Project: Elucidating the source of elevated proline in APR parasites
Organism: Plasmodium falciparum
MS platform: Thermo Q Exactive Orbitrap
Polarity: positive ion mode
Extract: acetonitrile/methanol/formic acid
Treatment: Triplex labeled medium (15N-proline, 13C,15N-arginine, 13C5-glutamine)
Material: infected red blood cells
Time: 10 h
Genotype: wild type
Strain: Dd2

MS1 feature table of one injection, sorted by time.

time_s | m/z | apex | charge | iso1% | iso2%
259 | 110.522 | 1.9e5 | - | - | -
260 | 319.162 | 4.4e5 | - | - | -
261 | 214.170 | 2.7e5 | - | - | -
261 | 216.096 | 1.7e5 | - | - | -
261 | 262.181 | 3.6e5 | - | - | -
261 | 214.101 | 2.2e5 | - | - | -
262 | 368.426 | 6.5e5 | - | - | -
262 | 89.507 | 2.5e5 | - | - | -
262 | 150.068 | 2.7e5 | - | - | -
263 | 230.248 | 3.3e5 | - | - | -
263 | 520.510 | 2.1e5 | 1 | 40 | -
264 | 121.040 | 3.3e5 | - | - | -
266 | 214.009 | 2.7e5 | - | - | -
266 | 214.173 | 2.9e5 | - | - | -
266 | 217.089 | 2.3e5 | - | - | -
266 | 214.123 | 2.4e5 | - | - | -
267 | 214.079 | 2.6e5 | - | - | -
267 | 214.056 | 2.3e5 | - | - | -
267 | 84.044 | 1.9e5 | - | - | -
268 | 177.078 | 2.6e5 | - | - | -
268 | 214.101 | 2.3e5 | - | - | -
268 | 214.007 | 2.8e5 | - | - | -
268 | 172.061 | 1.8e5 | - | - | -
268 | 215.089 | 1.7e5 | - | - | -
268 | 195.088 | 5.3e5 | - | - | -
270 | 599.505 | 6.1e5 | 1 | 43 | -
270 | 214.055 | 2.2e5 | - | - | -
270 | 130.050 | 1.3e6 | 1 | 7 | -
270 | 603.536 | 1.1e6 | 1 | 41 | 10
270 | 601.520 | 1.0e6 | 1 | 47 | -
270 | 220.082 | 7.1e5 | - | - | -
270 | 618.184 | 5.1e5 | - | - | -
270 | 190.071 | 4.0e5 | - | - | -
270 | 614.182 | 3.6e5 | - | - | -
270 | 153.078 | 3.0e5 | - | - | -
270 | 148.061 | 2.1e5 | - | - | -
270 | 360.363 | 1.9e5 | 1 | 28 | -
270 | 225.099 | 1.2e6 | - | - | -
270 | 189.078 | 3.1e5 | - | - | -
270 | 184.061 | 2.3e5 | - | - | -
270 | 573.489 | 1.8e5 | 1 | 46 | -
270 | 576.508 | 1.8e5 | - | - | -
271 | 207.088 | 2.3e5 | - | - | -
271 | 298.347 | 1.8e5 | 1 | 24 | -
271 | 575.505 | 4.1e5 | - | - | -
271 | 313.274 | 3.4e5 | 1 | 23 | -
271 | 332.332 | 6.9e5 | 1 | 22 | -
271 | 671.178 | 1.9e5 | 1 | 52 | -
271 | 214.126 | 1.8e5 | - | - | -
271 | 214.082 | 1.7e5 | - | - | -
272 | 670.184 | 2.3e5 | - | - | -
272 | 77.038 | 7.8e5 | - | - | -
272 | 304.300 | 5.0e5 | 1 | 20 | -
273 | 651.146 | 4.8e5 | - | - | -
273 | 652.154 | 3.9e5 | - | - | -
273 | 123.092 | 3.1e5 | - | - | -
273 | 214.007 | 2.9e5 | - | - | -
273 | 89.507 | 2.8e5 | - | - | -
274 | 214.080 | 2.6e5 | - | - | -
274 | 368.426 | 8.8e5 | 1 | 33 | -
274 | 655.317 | 5.6e5 | 1 | 34 | 8
275 | 258.280 | 2.1e5 | - | - | -
275 | 319.162 | 6.3e5 | 1 | 25 | -
275 | 312.363 | 1.9e5 | - | - | -
275 | 340.394 | 1.9e5 | 1 | 27 | -
275 | 262.181 | 4.4e5 | 1 | 21 | -
275 | 377.146 | 3.0e5 | 1 | 23 | -
275 | 89.507 | 2.6e5 | - | - | -
276 | 230.248 | 5.1e5 | 1 | 15 | -
276 | 214.079 | 2.2e5 | - | - | -
276 | 430.390 | 7.5e5 | 1 | 30 | -
276 | 137.046 | 6.8e5 | - | - | -
276 | 151.059 | 5.8e5 | - | - | -
276 | 169.069 | 3.6e5 | - | - | -
277 | 284.332 | 1.8e5 | - | - | -
277 | 230.140 | 2.6e5 | - | - | -
278 | 402.358 | 4.9e5 | 1 | 28 | -
278 | 116.034 | 1.1e6 | - | - | -
278 | 372.348 | 1.8e5 | - | - | -
279 | 136.112 | 3.0e5 | - | - | -
279 | 347.954 | 1.8e5 | - | - | -
279 | 121.966 | 2.5e5 | - | - | -
279 | 85.028 | 2.0e5 | - | - | -
279 | 74.024 | 5.4e5 | - | - | -
279 | 165.060 | 1.9e5 | - | - | -
280 | 131.045 | 7.8e5 | - | - | -
280 | 137.062 | 3.5e5 | - | - | -
280 | 199.033 | 3.3e5 | - | - | -
280 | 137.065 | 2.4e5 | - | - | -
280 | 110.020 | 1.4e6 | - | - | -
281 | 138.043 | 1.2e6 | - | - | -
281 | 137.005 | 6.9e5 | - | - | -
281 | 146.981 | 1.2e6 | - | - | -
281 | 103.956 | 2.3e5 | - | - | -
281 | 137.003 | 1.0e6 | - | - | -
281 | 137.087 | 9.3e5 | - | - | -
281 | 137.028 | 8.4e5 | - | - | -
281 | 89.507 | 2.4e5 | - | - | -
281 | 112.018 | 2.2e5 | - | - | -
281 | 110.522 | 2.1e5 | - | - | -
282 | 497.061 | 2.9e5 | - | - | -
282 | 137.063 | 1.1e6 | 1 | 7 | -
282 | 104.107 | 3.6e5 | - | - | -
283 | 137.003 | 1.1e6 | - | - | -
283 | 119.035 | 2.3e5 | - | - | -
283 | 239.106 | 2.1e5 | - | - | -
283 | 127.039 | 1.7e5 | - | - | -
283 | 80.948 | 3.3e5 | - | - | -
283 | 121.966 | 2.7e5 | - | - | -
283 | 74.096 | 2.2e5 | - | - | -
283 | 503.052 | 1.7e5 | - | - | -
283 | 137.064 | 1.0e6 | - | - | -
283 | 122.097 | 5.7e5 | 1 | 12 | -
283 | 501.055 | 2.5e5 | - | - | -
284 | 137.003 | 9.8e5 | - | - | -
284 | 144.938 | 2.4e5 | - | - | -
284 | 205.017 | 2.3e5 | - | - | -
284 | 369.385 | 1.8e5 | 1 | 19 | -
284 | 137.041 | 1.2e6 | - | - | -
284 | 137.065 | 8.0e5 | - | - | -
284 | 122.097 | 6.3e5 | 1 | 11 | -
284 | 137.037 | 3.8e5 | - | - | -
284 | 305.158 | 1.7e5 | - | - | -
284 | 97.029 | 3.1e5 | - | - | -
285 | 137.829 | 3.5e5 | - | - | -
285 | 304.155 | 5.9e5 | - | - | -
285 | 119.035 | 2.7e5 | - | - | -
285 | 142.123 | 2.5e5 | - | - | -
285 | 110.035 | 2.5e5 | - | - | -
286 | 155.154 | 2.1e5 | - | - | -
286 | 165.114 | 3.2e5 | - | - | -
286 | 393.241 | 1.8e5 | - | - | -
286 | 313.274 | 9.8e5 | 1 | 24 | -
286 | 282.280 | 6.8e5 | 1 | 19 | -
286 | 136.270 | 3.6e5 | - | - | -
286 | 202.071 | 3.4e5 | - | - | -
286 | 137.828 | 3.4e5 | - | - | -
286 | 155.011 | 3.2e5 | - | - | -
286 | 608.561 | 2.8e5 | - | - | -
286 | 361.274 | 2.8e5 | - | - | -
286 | 310.311 | 2.7e5 | - | - | -
286 | 742.538 | 2.5e5 | 1 | 46 | -
286 | 348.771 | 2.2e5 | - | - | -
286 | 417.241 | 2.1e5 | - | - | -
286 | 618.554 | 2.0e5 | - | - | -
286 | 336.263 | 1.7e5 | 2 | 29 | -
286 | 651.536 | 1.4e6 | 1 | 54 | -
286 | 173.021 | 8.7e5 | - | - | -
286 | 308.295 | 5.1e5 | - | - | -
286 | 335.258 | 5.1e5 | 2 | 46 | -
286 | 493.293 | 5.0e5 | 1 | 36 | -
286 | 547.473 | 3.7e5 | - | - | -
286 | 790.560 | 3.6e5 | 1 | 46 | -
286 | 561.489 | 3.4e5 | 1 | 33 | -
286 | 595.473 | 3.3e5 | - | - | -
286 | 150.882 | 2.8e5 | - | - | -
286 | 714.508 | 2.7e5 | - | - | -
286 | 696.534 | 1.7e5 | - | - | -
286 | 306.280 | 1.7e5 | - | - | -
287 | 337.274 | 1.3e6 | 1 | 25 | 6
287 | 766.560 | 1.2e6 | 1 | 47 | 13
287 | 629.551 | 9.2e5 | 1 | 46 | 21
287 | 690.508 | 4.5e5 | - | - | -
287 | 649.520 | 4.2e5 | 1 | 51 | -
287 | 745.502 | 3.0e5 | 1 | 35 | -
287 | 762.529 | 2.9e5 | - | - | -
287 | 788.544 | 2.1e5 | - | - | -
287 | 670.518 | 2.1e5 | - | - | -
287 | 693.526 | 2.0e5 | - | - | -
287 | 263.237 | 1.8e5 | - | - | -
287 | 697.480 | 1.7e5 | - | - | -
287 | 775.549 | 1.1e6 | 1 | 48 | 25
287 | 587.504 | 9.4e5 | 1 | 51 | -
287 | 747.518 | 8.5e5 | 1 | 46 | -
287 | 771.517 | 7.7e5 | 1 | 44 | -
287 | 773.533 | 7.3e5 | 1 | 47 | -
287 | 98.984 | 6.2e5 | - | - | -
287 | 341.306 | 5.5e5 | - | - | -
287 | 655.508 | 5.4e5 | 1 | 51 | -
287 | 156.066 | 5.0e5 | - | - | -
287 | 571.473 | 4.6e5 | 1 | 32 | -
287 | 617.551 | 4.3e5 | - | - | -
287 | 621.489 | 4.0e5 | 1 | 17 | -
287 | 613.520 | 3.6e5 | 1 | 50 | -
287 | 653.493 | 3.1e5 | - | - | -
287 | 651.476 | 3.0e5 | 1 | 27 | -
287 | 419.256 | 2.6e5 | - | - | -
287 | 144.378 | 2.4e5 | - | - | -
287 | 585.489 | 2.2e5 | 1 | 32 | -
287 | 603.143 | 2.1e5 | 1 | 32 | -
287 | 619.566 | 2.1e5 | 1 | 34 | -
287 | 395.270 | 1.9e5 | 2 | 35 | -
287 | 110.522 | 1.9e5 | - | - | -
287 | 629.492 | 8.6e5 | 1 | 30 | 38
287 | 764.545 | 7.2e5 | 1 | 48 | -
287 | 475.283 | 5.5e5 | - | - | -
287 | 792.575 | 3.9e5 | 1 | 36 | -
287 | 657.524 | 3.1e5 | - | - | -
287 | 615.536 | 3.1e5 | - | - | -
287 | 577.161 | 1.8e5 | - | - | -
